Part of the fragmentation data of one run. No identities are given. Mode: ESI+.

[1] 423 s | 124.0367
peak_mz	norm. int.
83.060	2308
92.948	846
107.062	1770
124.038	10000

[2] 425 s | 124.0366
peak_mz	norm. int.
83.061	8671
109.018	10000
124.041	7670

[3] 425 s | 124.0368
peak_mz	norm. int.
81.068	2016
83.051	1694
124.037	10000

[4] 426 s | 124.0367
peak_mz	norm. int.
94.026	1632
107.056	2109
124.038	10000

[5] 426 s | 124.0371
peak_mz	norm. int.
84.048	1501
118.975	2279
124.038	10000

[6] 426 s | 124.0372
peak_mz	norm. int.
83.056	10000

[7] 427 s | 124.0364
peak_mz	norm. int.
115.959	2132
124.038	10000

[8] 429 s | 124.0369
peak_mz	norm. int.
88.015	1244
112.038	1292
115.965	957
124.038	10000

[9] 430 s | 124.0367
peak_mz	norm. int.
83.062	4353
112.036	3294
124.033	10000

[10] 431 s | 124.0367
peak_mz	norm. int.
123.083	1366
123.120	820
124.036	3906
124.087	10000

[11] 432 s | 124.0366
peak_mz	norm. int.
83.060	828
124.037	10000

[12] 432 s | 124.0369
peak_mz	norm. int.
83.061	1857
124.036	10000

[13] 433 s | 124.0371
peak_mz	norm. int.
112.038	3854
124.039	10000

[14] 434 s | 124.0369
peak_mz	norm. int.
83.056	1016
124.038	10000

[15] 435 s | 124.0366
peak_mz	norm. int.
112.039	866
124.037	10000

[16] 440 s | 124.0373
peak_mz	norm. int.
78.032	1093
124.036	10000

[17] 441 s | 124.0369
peak_mz	norm. int.
124.039	3733
124.086	10000

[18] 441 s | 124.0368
peak_mz	norm. int.
123.062	440
123.091	1180
123.966	400
124.038	5942
124.087	10000

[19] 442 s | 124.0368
peak_mz	norm. int.
107.059	1125
115.963	563
124.039	10000

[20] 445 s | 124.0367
peak_mz	norm. int.
78.030	1891
124.036	10000

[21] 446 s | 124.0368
peak_mz	norm. int.
98.909	1906
124.036	10000

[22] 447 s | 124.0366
peak_mz	norm. int.
119.963	1401
122.105	764
124.037	10000

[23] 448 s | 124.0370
peak_mz	norm. int.
96.044	2269
124.035	10000

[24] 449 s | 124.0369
peak_mz	norm. int.
113.006	2808
124.037	10000

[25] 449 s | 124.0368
peak_mz	norm. int.
83.057	1281
124.038	10000

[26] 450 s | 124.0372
peak_mz	norm. int.
83.054	2370
124.038	10000

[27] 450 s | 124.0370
peak_mz	norm. int.
83.058	715
115.970	556
124.038	10000

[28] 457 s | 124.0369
peak_mz	norm. int.
123.076	323
123.095	291
124.037	2507
124.087	10000

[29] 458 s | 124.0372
peak_mz	norm. int.
123.091	427
123.964	438
124.037	2211
124.087	10000

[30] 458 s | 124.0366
peak_mz	norm. int.
123.038	500
123.088	1982
124.038	2678
124.087	10000
